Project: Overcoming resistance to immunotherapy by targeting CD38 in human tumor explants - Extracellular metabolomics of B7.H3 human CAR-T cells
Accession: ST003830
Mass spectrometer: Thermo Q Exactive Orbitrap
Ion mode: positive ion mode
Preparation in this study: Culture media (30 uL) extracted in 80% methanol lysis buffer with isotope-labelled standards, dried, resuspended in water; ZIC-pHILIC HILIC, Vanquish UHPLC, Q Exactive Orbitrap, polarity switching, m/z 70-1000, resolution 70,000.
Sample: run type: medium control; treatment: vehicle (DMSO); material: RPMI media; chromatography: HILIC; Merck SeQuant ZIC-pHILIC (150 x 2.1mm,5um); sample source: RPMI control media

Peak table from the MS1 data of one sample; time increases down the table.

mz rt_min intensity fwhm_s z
150.103 0.08 7.4e5 5 -
183.088 0.08 7.4e5 5 -
208.120 0.08 7.2e5 5 -
220.119 0.08 7.0e5 5 -
172.108 0.08 6.9e5 5 -
183.124 0.08 6.6e5 5 -
153.114 0.08 6.6e5 5 -
209.104 0.08 6.6e5 5 -
178.109 0.08 6.3e5 5 -
206.104 0.08 6.2e5 5 -
100.087 0.08 6.0e5 5 -
185.104 0.08 6.0e5 5 -
195.088 0.08 6.0e5 6 -
177.114 0.08 5.9e5 5 -
129.102 0.08 5.9e5 5 -
211.119 0.08 5.8e5 5 -
171.088 0.08 5.7e5 6 -
195.124 0.08 5.5e5 5 -
100.051 0.08 5.4e5 5 -
156.113 0.08 5.4e5 5 -
114.103 0.08 5.2e5 5 -
99.092 0.08 5.0e5 7 -
180.088 0.08 4.9e5 5 -
222.135 0.08 4.7e5 5 -
88.051 0.08 4.6e5 5 -
199.119 0.08 4.6e5 5 -
232.119 0.08 4.6e5 5 -
182.104 0.08 4.5e5 5 -
223.119 0.08 4.4e5 5 -
192.125 0.08 4.4e5 5 -
224.114 0.08 4.4e5 6 -
196.120 0.08 4.3e5 5 -
186.088 0.08 4.3e5 5 -
218.104 0.08 4.2e5 5 -
173.103 0.08 4.1e5 5 -
115.050 0.08 4.0e5 5 -
85.040 0.08 3.9e5 5 -
250.130 0.08 3.9e5 5 -
236.114 0.08 3.9e5 5 -
132.077 0.08 3.8e5 5 -
